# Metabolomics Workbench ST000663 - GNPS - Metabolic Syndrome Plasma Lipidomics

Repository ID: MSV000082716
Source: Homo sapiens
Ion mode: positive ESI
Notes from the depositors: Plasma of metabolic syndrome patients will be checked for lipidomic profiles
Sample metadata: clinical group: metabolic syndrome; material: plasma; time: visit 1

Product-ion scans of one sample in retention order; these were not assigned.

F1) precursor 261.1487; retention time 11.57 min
x=98.9762 | relInt=100; x=99.9782 | relInt=24; x=140.0018 | relInt=20; x=140.9612 | relInt=9; x=141.0048 | relInt=11; x=142.0314 | relInt=12; x=158.9939 | relInt=33; x=159.0370 | relInt=19; x=159.9962 | relInt=48; x=160.0332 | relInt=7; x=160.0411 | relInt=13; x=201.0517 | relInt=15; x=201.0698 | relInt=26; x=220.0587 | relInt=12

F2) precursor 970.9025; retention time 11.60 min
x=601.5151 | relInt=11; x=671.6284 | relInt=73; x=673.6436 | relInt=47; x=697.6395 | relInt=5; x=953.8806 | relInt=17; x=970.8914 | relInt=100

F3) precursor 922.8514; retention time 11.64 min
x=369.3505 | relInt=14; x=623.5709 | relInt=4; x=624.5771 | relInt=13; x=625.5806 | relInt=19; x=649.5877 | relInt=70; x=922.8493 | relInt=100

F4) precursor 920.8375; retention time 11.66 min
x=369.3489 | relInt=5; x=623.5710 | relInt=100; x=647.5685 | relInt=11; x=920.8364 | relInt=59

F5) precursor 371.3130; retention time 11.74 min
x=59.0620 | relInt=14; x=102.1292 | relInt=15; x=166.9469 | relInt=9; x=182.9605 | relInt=15; x=184.9647 | relInt=29; x=194.9552 | relInt=10; x=266.9742 | relInt=6; x=268.9744 | relInt=100

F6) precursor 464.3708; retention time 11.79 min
x=74.0986 | relInt=100; x=149.0245 | relInt=15; x=149.0438 | relInt=45; x=207.0311 | relInt=32; x=312.9742 | relInt=20; x=341.0106 | relInt=31; x=343.0180 | relInt=47; x=391.2825 | relInt=17; x=429.0806 | relInt=14; x=429.0974 | relInt=18; x=447.1100 | relInt=54; x=447.1505 | relInt=24; x=447.3385 | relInt=24; x=464.3682 | relInt=87

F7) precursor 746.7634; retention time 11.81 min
x=83.0880 | relInt=16; x=102.1261 | relInt=11; x=184.0746 | relInt=100; x=265.2842 | relInt=14; x=447.4985 | relInt=56; x=605.5373 | relInt=21; x=686.4472 | relInt=22; x=728.5051 | relInt=46; x=729.3643 | relInt=15; x=729.5092 | relInt=31; x=729.7531 | relInt=54; x=746.7648 | relInt=56

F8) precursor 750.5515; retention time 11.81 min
x=88.1124 | relInt=100; x=163.0773 | relInt=8; x=343.1519 | relInt=4; x=387.2783 | relInt=13; x=637.0315 | relInt=11

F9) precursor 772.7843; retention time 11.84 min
x=184.0729 | relInt=4; x=279.2330 | relInt=5; x=298.2734 | relInt=5; x=475.5208 | relInt=49; x=492.5464 | relInt=8; x=571.6149 | relInt=5; x=643.6354 | relInt=5; x=755.7579 | relInt=100; x=772.7845 | relInt=91

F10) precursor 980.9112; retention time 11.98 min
x=291.2328 | relInt=8; x=655.4831 | relInt=18; x=681.6290 | relInt=15; x=698.6553 | relInt=8; x=963.7190 | relInt=100; x=980.9062 | relInt=74

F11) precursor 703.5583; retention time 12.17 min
x=184.0721 | relInt=7; x=247.1287 | relInt=4; x=317.2108 | relInt=4; x=335.2183 | relInt=9; x=356.0766 | relInt=5; x=371.0980 | relInt=3; x=429.0908 | relInt=3; x=430.0876 | relInt=3; x=563.4415 | relInt=5; x=615.4720 | relInt=24; x=632.4644 | relInt=5; x=685.5529 | relInt=14; x=686.5580 | relInt=3; x=703.5618 | relInt=100

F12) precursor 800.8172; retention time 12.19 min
x=149.0234 | relInt=8; x=150.0272 | relInt=4; x=184.0726 | relInt=9; x=279.2321 | relInt=5; x=391.2805 | relInt=16; x=392.2840 | relInt=22; x=393.2868 | relInt=12; x=503.5503 | relInt=39; x=520.5747 | relInt=9; x=783.7880 | relInt=91; x=800.8176 | relInt=100

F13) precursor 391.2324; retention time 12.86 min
x=149.0232 | relInt=100; x=167.0334 | relInt=11; x=279.1582 | relInt=6

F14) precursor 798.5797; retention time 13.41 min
x=149.0232 | relInt=21; x=167.0337 | relInt=7; x=261.1486 | relInt=4; x=279.1607 | relInt=10; x=391.2823 | relInt=100; x=798.5826 | relInt=10

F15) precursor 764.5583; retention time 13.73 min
x=102.1287 | relInt=14; x=579.5323 | relInt=31; x=764.5663 | relInt=100

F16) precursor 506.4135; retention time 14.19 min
x=88.1135 | relInt=28; x=102.1291 | relInt=6; x=116.1435 | relInt=100; x=207.0860 | relInt=6; x=341.9730 | relInt=4; x=506.4126 | relInt=18

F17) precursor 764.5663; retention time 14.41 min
x=102.1283 | relInt=12; x=579.5295 | relInt=28; x=764.5655 | relInt=100

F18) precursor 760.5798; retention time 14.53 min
x=184.0724 | relInt=21; x=185.0748 | relInt=1; x=505.1034 | relInt=1; x=760.5763 | relInt=100

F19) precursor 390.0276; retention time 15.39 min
x=88.1177 | relInt=30; x=107.9674 | relInt=49; x=128.9516 | relInt=36; x=186.9043 | relInt=21; x=227.9518 | relInt=24; x=249.9243 | relInt=33; x=267.8831 | relInt=26; x=276.8936 | relInt=65; x=285.8897 | relInt=35; x=329.8593 | relInt=100; x=333.3028 | relInt=38; x=347.8397 | relInt=39; x=347.9523 | relInt=29; x=357.0808 | relInt=30

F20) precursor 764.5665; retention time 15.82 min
x=102.1291 | relInt=15; x=579.5286 | relInt=25; x=764.5656 | relInt=100

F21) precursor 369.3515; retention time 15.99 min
x=161.1335 | relInt=4; x=164.9537 | relInt=25; x=182.9640 | relInt=9; x=192.9600 | relInt=10; x=266.9791 | relInt=100; x=369.3492 | relInt=55

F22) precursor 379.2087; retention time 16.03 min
x=149.0225 | relInt=24; x=154.9310 | relInt=5; x=172.9422 | relInt=7; x=214.9542 | relInt=100; x=232.9635 | relInt=17; x=256.9636 | relInt=16; x=256.9973 | relInt=16; x=258.9184 | relInt=5; x=258.9370 | relInt=10; x=258.9615 | relInt=37; x=274.8940 | relInt=27; x=275.0097 | relInt=22; x=276.9571 | relInt=9; x=319.0059 | relInt=9

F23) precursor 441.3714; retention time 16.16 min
x=59.0640 | relInt=8; x=88.1128 | relInt=43; x=128.9530 | relInt=23; x=260.9583 | relInt=24; x=276.9470 | relInt=24; x=321.0131 | relInt=20; x=321.2043 | relInt=30; x=339.0317 | relInt=27; x=339.0538 | relInt=20; x=364.1978 | relInt=35; x=380.9546 | relInt=100; x=381.0224 | relInt=68; x=381.0785 | relInt=57; x=383.3037 | relInt=36

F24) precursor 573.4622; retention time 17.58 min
x=59.0628 | relInt=28; x=88.1131 | relInt=2; x=182.1895 | relInt=6; x=183.1951 | relInt=4; x=415.2703 | relInt=7; x=453.1860 | relInt=14; x=513.1970 | relInt=5; x=513.2098 | relInt=5; x=513.2587 | relInt=4; x=573.4609 | relInt=100

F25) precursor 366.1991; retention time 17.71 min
x=88.1135 | relInt=39; x=201.0456 | relInt=12; x=279.0927 | relInt=100; x=366.1977 | relInt=18

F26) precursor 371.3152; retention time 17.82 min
x=59.0628 | relInt=6; x=129.0544 | relInt=5; x=164.9529 | relInt=4; x=166.9516 | relInt=27; x=184.9628 | relInt=10; x=194.9579 | relInt=9; x=266.9776 | relInt=9; x=268.9763 | relInt=100

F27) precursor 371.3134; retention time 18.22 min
x=59.0636 | relInt=34; x=129.0528 | relInt=36; x=166.9530 | relInt=23; x=222.9887 | relInt=14; x=250.9831 | relInt=27; x=251.0200 | relInt=23; x=268.9775 | relInt=99; x=285.0541 | relInt=12; x=309.0266 | relInt=21; x=311.2001 | relInt=13; x=312.9053 | relInt=13; x=352.9037 | relInt=14; x=354.2080 | relInt=100; x=371.3097 | relInt=28

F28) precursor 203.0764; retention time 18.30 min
x=82.9989 | relInt=60; x=101.0092 | relInt=100; x=111.0052 | relInt=4; x=119.0192 | relInt=25; x=143.0182 | relInt=21; x=143.0341 | relInt=5; x=143.0550 | relInt=43; x=161.0290 | relInt=12; x=161.0656 | relInt=27; x=203.0766 | relInt=17

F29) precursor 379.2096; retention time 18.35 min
x=149.0228 | relInt=7; x=154.9335 | relInt=5; x=172.9430 | relInt=12; x=196.9433 | relInt=7; x=214.9536 | relInt=100; x=232.9643 | relInt=24; x=256.9637 | relInt=27; x=257.0015 | relInt=10; x=258.9568 | relInt=23; x=274.9759 | relInt=9; x=275.0107 | relInt=14; x=276.9587 | relInt=10; x=318.9975 | relInt=8
